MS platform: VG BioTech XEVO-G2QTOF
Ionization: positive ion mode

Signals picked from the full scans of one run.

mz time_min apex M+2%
1118.229 3.06 3.9e2 -
135.043 3.06 3.0e2 -
543.138 3.10 5.3e2 -
1116.196 3.10 5.2e2 -
1063.297 3.12 5.8e2 -
354.090 3.12 5.6e2 -
171.101 3.12 4.8e2 -
1064.284 3.12 2.7e2 -
165.053 3.12 2.4e2 -
451.153 3.12 2.1e2 -
179.031 3.12 2.1e2 -
914.221 3.12 1.6e2 -
757.214 3.14 4.8e2 -
691.179 3.14 4.0e2 -
279.167 3.14 3.0e2 -
474.264 3.14 2.5e2 -
175.109 3.14 1.6e2 -
193.156 3.14 1.5e2 -
426.190 3.14 1.2e2 -
129.052 3.14 1.2e2 -
235.169 3.14 1.1e2 -
871.226 3.16 4.1e2 -
426.179 3.16 3.9e2 -
325.093 3.16 3.5e2 -
264.119 3.16 3.2e2 -
549.248 3.16 3.2e2 -
200.126 3.16 3.2e2 -
579.222 3.16 1.5e2 -
481.137 3.16 1.5e2 -
607.149 3.19 5.0e2 -
535.140 3.19 4.7e2 -
158.961 3.19 3.6e2 -
549.261 3.19 2.4e2 -
484.211 3.19 2.2e2 -
499.196 3.19 1.9e2 -
163.113 3.19 1.8e2 -
123.079 3.19 1.4e2 -
705.172 3.19 1.3e2 -
111.019 3.22 2.2e2 -
131.085 3.22 2.1e2 -
446.194 3.22 2.1e2 -
155.071 3.22 1.4e2 -
189.126 3.24 4.7e2 -
191.108 3.24 3.0e2 -
193.072 3.24 2.7e2 -
872.236 3.24 2.6e2 -
277.116 3.24 2.5e2 -
240.157 3.24 2.2e2 -
287.106 3.25 4.4e2 -
375.137 3.25 2.9e2 -
830.271 3.25 2.1e2 -
161.131 3.25 1.9e2 -
433.163 3.25 1.5e2 -
457.076 3.27 4.3e2 -
97.028 3.27 3.7e2 -
135.117 3.27 1.9e2 -
239.130 3.27 1.4e2 -
127.038 3.29 4.8e2 -
145.048 3.29 3.8e2 -
345.131 3.29 1.9e2 -
691.192 3.29 1.9e2 -
425.138 3.29 1.7e2 -
454.187 3.29 1.4e2 -
481.168 3.30 4.2e2 -
427.172 3.30 2.8e2 -
151.110 3.30 1.3e2 -
528.194 3.30 1.2e2 -
344.149 3.32 6.0e2 -
163.073 3.32 4.7e2 -
308.196 3.32 3.7e2 -
158.001 3.32 3.2e2 -
527.183 3.32 2.9e2 -
871.208 3.32 2.8e2 -
133.064 3.32 2.6e2 -
710.219 3.32 2.5e2 -
345.151 3.32 2.4e2 -
206.085 3.32 1.4e2 -
167.106 3.36 5.5e2 -
171.137 3.36 1.9e2 -
491.205 3.36 1.8e2 -
521.176 3.36 1.8e2 -
271.072 3.38 6.1e2 -
578.275 3.38 6.0e2 -
179.107 3.38 5.9e2 -
245.094 3.38 4.3e2 -
499.146 3.38 4.2e2 -
356.113 3.38 4.0e2 -
638.236 3.38 4.0e2 -
137.059 3.38 3.4e2 -
492.184 3.38 3.4e2 -
365.136 3.38 3.2e2 -
648.214 3.38 1.9e2 -
111.044 3.38 1.5e2 -
157.050 3.40 3.3e2 -
391.152 3.40 2.0e2 -
109.102 3.40 1.9e2 -
515.123 3.40 1.8e2 -
253.178 3.40 1.4e2 -
506.194 3.42 4.8e2 -
481.139 3.42 2.9e2 -
741.206 3.42 2.7e2 -
445.186 3.42 1.1e2 -
341.137 3.44 6.0e2 -
211.132 3.44 3.2e2 -
151.075 3.48 5.6e2 -
830.288 3.48 5.4e2 -
137.095 3.48 4.1e2 -
123.116 3.48 3.4e2 -
121.101 3.48 2.6e2 -
550.260 3.48 1.4e2 -
193.125 3.48 1.4e2 -
499.202 3.51 3.7e2 -
127.038 3.51 2.6e2 -
107.084 3.51 2.2e2 -
669.238 3.53 4.5e2 -
163.060 3.53 3.7e2 -
465.161 3.53 3.7e2 -
531.157 3.53 3.6e2 -
273.076 3.53 3.5e2 -
131.085 3.53 3.3e2 -
85.028 3.53 2.1e2 -
164.040 3.56 4.3e2 -
347.128 3.56 2.9e2 -
249.113 3.56 2.1e2 -
860.294 3.56 2.0e2 -
549.164 3.57 3.4e2 -
625.187 3.57 3.1e2 -
628.242 3.57 2.2e2 -
322.151 3.57 1.7e2 -
871.227 3.57 1.6e2 -
551.183 3.57 1.3e2 -
371.208 3.61 5.4e2 -
251.139 3.61 4.8e2 -
650.213 3.61 1.9e2 -
145.050 3.61 1.8e2 -
167.066 3.61 1.6e2 -
466.095 3.61 1.2e2 -
409.125 3.63 5.1e2 -
158.961 3.63 4.9e2 -
155.106 3.63 4.8e2 -
627.160 3.63 3.1e2 -
355.096 3.63 3.0e2 -
217.160 3.63 2.5e2 -
201.149 3.63 2.1e2 -
169.978 3.63 1.6e2 -
193.154 3.63 1.5e2 -
133.100 3.64 3.7e2 -
481.136 3.64 2.3e2 -
129.130 3.64 2.2e2 -
199.131 3.64 1.6e2 -
371.132 3.64 1.3e2 -
181.087 3.66 3.0e2 -
523.193 3.66 2.4e2 -
251.178 3.66 1.3e2 -
183.136 3.67 4.7e2 -
688.267 3.67 4.7e2 -
373.075 3.67 4.5e2 -
443.296 3.67 3.3e2 -
121.101 3.67 2.1e2 -
167.070 3.67 1.8e2 -
125.094 3.67 1.3e2 -
357.148 3.67 1.2e2 -
637.253 3.68 5.7e2 -
465.105 3.68 5.7e2 -
706.275 3.68 5.0e2 -
622.259 3.68 4.6e2 -
171.022 3.68 2.8e2 -
330.129 3.68 2.6e2 -
139.038 3.68 2.2e2 -
223.123 3.68 1.5e2 -
181.123 3.69 4.1e2 -
588.258 3.69 4.0e2 -
694.215 3.69 3.6e2 -
451.112 3.69 2.1e2 -
466.102 3.69 2.0e2 -
169.122 3.71 3.5e2 -
181.121 3.71 2.9e2 -
682.218 3.71 2.3e2 -
344.149 3.71 1.8e2 -
165.126 3.71 1.4e2 -
177.128 3.75 4.5e2 -
355.108 3.75 3.9e2 -
163.113 3.75 3.6e2 -
130.966 3.75 1.8e2 -
418.159 3.75 1.7e2 -
209.117 3.76 5.5e2 -
355.102 3.76 5.0e2 -
449.112 3.76 4.8e2 -
443.175 3.76 3.4e2 -
119.085 3.76 2.0e2 -
576.263 3.78 5.8e2 -
417.169 3.78 4.4e2 -
365.133 3.78 3.7e2 -
191.138 3.78 3.6e2 -
211.131 3.78 3.5e2 -
459.213 3.78 3.0e2 -
855.308 3.78 2.7e2 -
618.233 3.78 2.6e2 -
503.184 3.78 2.5e2 -
153.091 3.78 2.4e2 -
